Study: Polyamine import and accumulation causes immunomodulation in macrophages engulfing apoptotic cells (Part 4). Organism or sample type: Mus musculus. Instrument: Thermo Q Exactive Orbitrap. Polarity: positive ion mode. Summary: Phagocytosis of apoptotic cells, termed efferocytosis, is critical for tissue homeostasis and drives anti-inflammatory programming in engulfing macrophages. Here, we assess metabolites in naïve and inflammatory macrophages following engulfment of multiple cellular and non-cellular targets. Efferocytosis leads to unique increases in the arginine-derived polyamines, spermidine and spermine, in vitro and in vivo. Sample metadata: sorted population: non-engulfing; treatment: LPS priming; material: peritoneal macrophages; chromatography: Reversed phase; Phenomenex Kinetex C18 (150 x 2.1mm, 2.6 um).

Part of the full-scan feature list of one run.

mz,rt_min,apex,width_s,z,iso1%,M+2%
504.866,0.62,3.1e6,2,-,-,-
174.938,0.62,2.8e6,2,-,-,-
254.899,0.62,2.7e6,1,-,-,-
132.003,0.62,2.7e6,2,-,-,-
186.912,0.62,2.2e6,3,-,-,-
572.853,0.62,2.0e6,2,-,-,-
90.977,0.63,1.8e8,1,1,1,-
352.897,0.63,2.0e7,1,-,-,-
420.884,0.63,1.5e7,1,-,-,-
82.946,0.63,1.5e7,1,-,-,-
284.909,0.63,1.4e7,1,-,-,-
488.871,0.63,9.2e6,1,-,-,-
478.842,0.63,6.4e6,1,-,-,-
354.893,0.63,6.2e6,1,-,-,-
556.858,0.63,6.0e6,1,-,-,-
422.881,0.63,4.6e6,1,-,-,-
624.846,0.63,4.3e6,1,-,-,-
286.906,0.63,4.0e6,2,-,-,-
490.868,0.63,2.7e6,1,-,-,-
290.875,0.63,2.5e6,1,-,-,-
368.871,0.63,2.5e6,1,-,-,-
558.856,0.63,1.8e6,1,-,-,-
300.883,0.63,1.7e6,1,-,-,-
216.922,0.63,8.9e7,2,1,2,32
232.896,0.63,1.0e7,2,-,-,-
342.868,0.63,8.7e6,1,-,-,-
410.855,0.63,8.1e6,1,-,-,-
344.865,0.63,5.5e6,1,-,-,-
412.852,0.63,5.0e6,1,-,-,-
234.893,0.63,3.8e6,2,-,-,-
80.948,0.64,1.3e8,1,-,-,-
206.894,0.64,3.6e7,2,-,-,-
208.891,0.64,2.4e7,2,-,-,-
148.935,0.64,1.3e7,2,-,-,-
274.881,0.64,1.2e7,2,-,-,-
332.839,0.64,8.3e6,1,-,-,-
392.794,0.64,8.2e6,1,-,-,-
334.836,0.64,8.0e6,1,-,-,-
276.878,0.64,7.5e6,2,-,-,-
222.867,0.64,6.2e6,2,-,-,-
390.797,0.64,6.2e6,1,-,-,-
400.826,0.64,6.0e6,1,-,-,-
402.823,0.64,5.4e6,1,-,-,-
460.782,0.64,4.0e6,1,-,-,-
150.932,0.64,3.9e6,2,-,-,-
210.888,0.64,3.5e6,2,-,-,-
458.785,0.64,3.2e6,1,-,-,-
336.833,0.64,2.4e6,1,-,-,-
280.091,0.64,2.2e6,1,-,-,-
290.855,0.64,1.8e6,1,-,-,-
350.810,0.64,1.8e6,1,-,-,-
348.813,0.64,1.7e6,1,-,-,-
82.946,0.64,4.6e7,2,-,-,-
138.906,0.64,2.1e7,5,-,-,-
96.922,0.64,1.7e7,2,-,-,-
264.852,0.64,1.6e7,2,-,-,-
266.849,0.64,1.5e7,2,-,-,-
140.903,0.64,1.3e7,5,-,-,-
324.807,0.64,9.1e6,1,-,-,-
382.766,0.64,7.5e6,1,-,-,-
322.810,0.64,6.9e6,1,-,-,-
268.846,0.64,4.8e6,2,-,-,-
384.763,0.64,4.8e6,1,-,-,-
98.919,0.64,4.7e6,2,-,-,-
380.769,0.64,4.4e6,1,-,-,-
326.804,0.64,4.4e6,1,-,-,-
440.724,0.64,4.1e6,1,-,-,-
224.865,0.64,4.0e6,2,-,-,-
442.721,0.64,3.5e6,1,-,-,-
280.826,0.64,2.6e6,1,-,-,-
282.823,0.64,2.5e6,1,-,-,-
112.896,0.64,2.3e6,2,-,-,-
438.727,0.64,2.1e6,1,-,-,-
121.975,0.64,2.1e6,2,-,-,-
398.740,0.64,2.1e6,1,-,-,-
498.683,0.64,2.0e6,1,-,-,-
340.781,0.64,1.9e6,1,-,-,-
500.680,0.64,1.9e6,1,-,-,-
261.087,0.64,1.9e6,2,-,-,-
80.949,0.65,1.1e8,2,-,-,-
256.820,0.65,2.1e7,5,-,-,-
254.823,0.65,1.7e7,5,-,-,-
219.026,0.65,1.6e7,2,1,5,7
196.865,0.65,1.6e7,5,-,-,-
198.862,0.65,1.6e7,5,-,-,-
258.817,0.65,9.9e6,5,-,-,-
225.034,0.65,9.3e6,1,-,-,-
271.039,0.65,4.4e6,1,-,-,-
200.859,0.65,4.2e6,5,-,-,-
272.794,0.65,3.9e6,4,-,-,-
328.998,0.65,3.3e6,1,-,-,-
270.797,0.65,2.9e6,4,-,-,-
113.108,0.65,2.5e6,1,-,-,-
214.836,0.65,2.4e6,5,-,-,-
212.839,0.65,2.1e6,5,-,-,-
260.814,0.65,2.1e6,5,-,-,-
142.901,0.65,2.0e6,5,-,-,-
274.791,0.65,2.0e6,4,-,-,-
330.752,0.65,1.9e6,5,-,-,-
203.052,0.65,1.9e8,2,1,7,1
